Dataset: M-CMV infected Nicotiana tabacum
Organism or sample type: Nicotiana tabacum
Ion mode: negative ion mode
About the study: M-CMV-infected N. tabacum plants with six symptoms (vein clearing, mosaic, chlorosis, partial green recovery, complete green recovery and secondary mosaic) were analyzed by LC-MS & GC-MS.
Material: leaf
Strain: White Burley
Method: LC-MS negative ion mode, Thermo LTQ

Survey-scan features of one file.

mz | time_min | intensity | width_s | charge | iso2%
747.5 | 4.68 | 3.4e3 | 2 | - | -
563.4 | 4.68 | 2.0e3 | 3 | 1 | -
746.5 | 4.68 | 1.6e3 | 4 | - | -
640.6 | 4.68 | 1.2e3 | 4 | - | -
775.1 | 4.68 | 1.2e3 | 3 | - | -
398.5 | 4.68 | 9.8e2 | 5 | - | -
555.3 | 4.69 | 2.0e3 | 1 | - | -
582.4 | 4.69 | 1.4e3 | 5 | - | -
556.4 | 4.69 | 1.2e3 | 4 | - | -
642.7 | 4.69 | 1.0e3 | 4 | - | -
699.1 | 4.69 | 4.4e3 | 2 | 1 | 14
217.2 | 4.69 | 2.6e3 | 2 | - | -
595.8 | 4.69 | 1.6e3 | 4 | - | -
655.4 | 4.69 | 1.2e3 | 3 | - | -
667.5 | 4.69 | 1.1e3 | 11 | 1 | -
669.1 | 4.69 | 1.0e3 | 5 | - | -
695.4 | 4.69 | 1.0e3 | 5 | - | -
453.4 | 4.70 | 3.5e3 | 2 | 1 | -
463.3 | 4.70 | 2.6e3 | 2 | 1 | -
559.3 | 4.70 | 2.2e3 | 3 | 1 | -
481.4 | 4.70 | 1.5e3 | 3 | - | -
808.3 | 4.70 | 1.3e3 | 4 | 1 | -
368.2 | 4.70 | 1.3e3 | 6 | - | -
333.4 | 4.70 | 1.1e3 | 9 | - | -
698.3 | 4.70 | 1.0e3 | 7 | - | -
399.3 | 4.71 | 5.3e3 | 2 | 1 | -
209.1 | 4.71 | 4.6e3 | 2 | 1 | -
459.3 | 4.71 | 3.7e3 | 2 | 1 | -
156.4 | 4.71 | 3.1e3 | 10 | - | -
393.2 | 4.71 | 2.3e3 | 5 | - | -
565.5 | 4.71 | 2.0e3 | 2 | - | -
337.2 | 4.71 | 1.7e3 | 3 | - | -
375.1 | 4.71 | 1.1e3 | 6 | - | -
833.5 | 4.71 | 1.0e3 | 9 | - | -
397.1 | 4.72 | 2.1e3 | 3 | - | -
548.5 | 4.72 | 1.6e3 | 5 | - | -
683.4 | 4.73 | 2.0e3 | 4 | 1 | -
805.9 | 4.73 | 1.9e3 | 2 | - | -
439.3 | 4.73 | 1.4e3 | 13 | - | -
652.4 | 4.73 | 1.2e3 | 2 | - | -
